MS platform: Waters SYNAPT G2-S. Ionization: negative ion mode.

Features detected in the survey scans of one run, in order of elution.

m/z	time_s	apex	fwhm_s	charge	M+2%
373.184	357	1.7e3	6	1	-
508.217	357	1.6e3	4	-	-
413.178	357	1.3e3	6	1	-
239.068	357	1.1e3	6	-	-
455.091	357	1.1e3	3	-	-
281.102	357	1.0e3	10	-	-
288.126	357	1.0e3	7	-	-
335.013	357	8.9e2	5	-	-
443.190	357	6.7e2	16	-	-
116.928	357	5.5e2	42	-	-
342.111	357	3.8e2	8	-	-
456.140	357	3.0e2	7	-	-
257.081	359	3.1e3	8	1	-
267.122	359	2.8e3	4	-	-
321.060	359	2.5e3	4	-	-
299.054	359	2.5e3	4	-	-
175.024	359	1.6e3	5	-	-
441.176	359	1.1e3	7	-	-
183.102	359	1.0e3	6	-	-
240.123	359	9.5e2	4	-	-
359.009	359	9.5e2	9	-	-
343.042	359	9.0e2	5	-	-
453.174	359	8.3e2	4	-	-
359.168	359	8.1e2	8	-	-
301.037	359	7.9e2	11	-	-
425.178	359	7.2e2	16	-	-
229.143	359	6.3e2	6	-	-
411.163	359	5.8e2	6	-	-
362.164	359	5.2e2	7	-	-
284.034	359	4.5e2	11	-	-
305.015	359	4.4e2	8	-	-
582.273	359	4.4e2	4	-	-
525.230	359	4.0e2	6	-	-
412.204	359	3.6e2	5	-	-
335.112	359	2.8e2	11	-	-
155.107	360	2.5e3	4	-	-
303.143	360	1.2e3	5	-	-
137.024	360	1.0e3	8	-	-
403.157	360	9.9e2	5	-	-
325.091	360	4.5e2	15	-	-
359.019	360	3.8e2	9	-	-
405.205	360	3.4e2	6	-	-
395.026	360	3.3e2	6	-	-
197.154	361	2.3e3	4	-	-
285.169	361	1.4e3	6	-	-
349.163	361	1.3e3	10	1	-
797.147	361	1.1e3	6	1	-
275.004	361	9.9e2	7	-	-
455.187	361	9.0e2	7	-	-
401.180	361	8.8e2	4	-	-
409.182	361	8.7e2	9	-	-
267.159	361	8.4e2	4	-	-
456.985	361	7.5e2	11	-	-
461.105	361	6.1e2	14	-	-
463.158	361	5.9e2	5	-	-
199.996	361	5.5e2	20	-	-
381.025	361	4.9e2	5	-	-
361.183	361	4.8e2	7	-	-
214.965	361	4.0e2	9	-	-
355.137	361	4.0e2	7	-	-
315.179	361	3.6e2	14	-	-
321.134	361	3.6e2	6	-	-
477.230	361	3.2e2	15	-	-
281.138	362	3.7e3	8	1	-
198.113	362	3.7e3	8	-	-
332.115	362	3.0e3	5	-	-
285.079	362	2.8e3	6	-	-
415.193	362	2.5e3	3	-	-
200.129	362	1.5e3	8	-	-
416.193	362	1.5e3	4	-	-
284.149	362	1.4e3	3	-	-
353.031	362	1.4e3	8	-	-
250.111	362	1.4e3	7	-	-
407.168	362	1.2e3	4	-	-
321.089	362	1.2e3	5	-	-
367.173	362	1.1e3	6	-	-
553.097	362	1.1e3	13	1	-
269.138	362	9.9e2	11	-	-
463.119	362	9.5e2	6	-	-
306.994	362	8.2e2	15	-	-
181.054	362	8.1e2	11	-	-
378.156	362	6.8e2	11	-	-
398.073	362	3.7e2	8	-	-
388.177	363	3.7e3	4	1	-
351.016	363	3.1e3	15	1	-
431.225	363	2.0e3	4	-	-
432.223	363	1.9e3	4	-	-
411.199	363	1.5e3	5	-	-
346.131	363	1.3e3	6	-	-
375.200	363	1.3e3	7	-	-
367.046	363	1.2e3	7	-	-
367.010	363	1.1e3	17	-	-
255.159	363	6.0e2	6	-	-
343.211	363	4.7e2	18	-	-
116.035	364	1.4e3	4	-	-
457.202	364	1.1e3	6	-	-
385.184	364	9.4e2	8	-	-
270.170	364	6.4e2	9	-	-
387.164	365	3.9e3	5	-	-
402.168	365	3.1e3	4	1	-
434.824	365	8.7e2	6	-	-
441.195	365	6.6e2	5	-	-
440.941	365	6.0e2	5	-	-
466.198	366	2.6e3	3	-	-
438.927	366	1.2e3	7	-	-
434.936	366	1.1e3	4	-	-
445.168	366	8.3e2	8	-	-
684.566	366	7.3e2	6	-	-
441.210	366	6.7e2	13	-	-
434.919	366	5.1e2	6	-	-
213.112	367	1.7e3	10	-	-
438.945	367	1.4e3	4	-	-
434.960	367	1.3e3	3	-	-
495.218	367	1.1e3	7	-	-
434.866	367	9.4e2	4	-	-
438.612	367	9.4e2	4	-	-
690.219	367	9.4e2	6	-	-
437.952	367	8.3e2	6	-	-
444.925	367	7.8e2	6	-	-
438.693	367	7.5e2	5	-	-
437.733	367	7.3e2	5	3	-
437.786	367	6.5e2	5	-	-
435.231	367	6.1e2	6	-	-
438.092	367	5.3e2	10	-	-
690.164	367	5.3e2	6	-	-
693.014	367	4.8e2	5	-	-
911.285	367	4.6e2	7	-	-
439.057	368	1.5e3	7	-	-
439.193	368	1.3e3	5	-	-
438.748	368	9.4e2	6	-	-
690.514	368	9.1e2	5	-	-
437.916	368	9.1e2	5	-	-
909.094	368	7.9e2	5	-	-
438.046	368	6.5e2	6	-	-
445.204	368	6.4e2	15	-	-
690.384	368	5.6e2	6	-	-
196.098	368	5.1e2	10	-	-
439.147	369	1.4e3	6	-	-
909.415	369	1.0e3	6	-	-
439.217	369	8.1e2	6	-	-
690.120	369	8.0e2	5	-	-
439.015	369	7.9e2	6	-	-
437.818	369	7.3e2	4	-	-
437.874	369	7.2e2	7	-	-
909.731	369	6.7e2	5	-	-
690.037	369	6.2e2	5	-	-
439.092	369	6.2e2	5	-	-
690.006	369	5.4e2	6	-	-
439.075	371	1.0e3	6	3	-
698.300	372	1.5e3	8	2	-
359.169	372	1.0e3	7	-	-
381.156	373	3.2e3	6	-	-
431.226	373	2.6e3	6	-	-
257.081	373	1.2e3	9	-	-
352.021	373	2.8e2	6	-	-
387.163	374	2.4e3	5	-	-
348.146	374	1.0e3	6	-	-
411.199	375	1.6e3	6	-	-
419.225	375	1.6e3	8	-	-
393.061	375	1.3e3	11	1	-
425.179	375	7.8e2	7	-	-
367.048	375	5.2e2	7	-	-
475.121	376	1.6e3	3	-	-
392.133	376	1.3e3	5	-	-
378.155	376	7.1e2	8	-	-
204.981	376	5.7e2	43	-	-
284.149	376	4.2e2	8	-	-
241.086	377	2.2e3	12	1	-
255.159	377	1.3e3	6	-	-
352.121	377	1.3e3	4	-	-
406.134	377	1.2e3	4	-	-
413.178	377	9.1e2	24	-	-
441.991	377	4.7e2	8	-	-
461.237	377	4.5e2	7	-	-
350.105	377	3.7e2	4	-	-
119.050	377	2.8e2	8	-	-
371.130	378	1.8e3	6	-	-
400.194	378	1.7e3	3	-	-
475.085	378	1.7e3	3	-	-
399.162	378	9.3e2	5	-	-
121.029	378	6.2e2	13	-	-
427.155	378	5.8e2	6	-	-
417.210	378	4.4e2	10	-	-
291.090	378	2.9e2	7	-	-
429.173	379	4.7e3	4	1	-
473.069	379	3.2e3	3	-	-
263.004	379	2.7e3	9	-	-
411.163	379	1.6e3	5	-	-
385.184	379	1.1e3	10	-	-
271.154	379	9.2e2	11	-	-
665.069	379	7.7e2	8	1	-
409.184	379	7.4e2	13	-	-
245.049	379	6.9e2	11	-	-
218.996	379	6.2e2	13	-	-
135.045	379	4.2e2	11	-	-
643.090	379	3.2e2	6	-	-
269.140	379	3.1e2	11	-	-
356.151	380	4.7e3	6	-	-
200.129	380	3.0e3	8	-	-
375.200	380	2.0e3	5	-	-
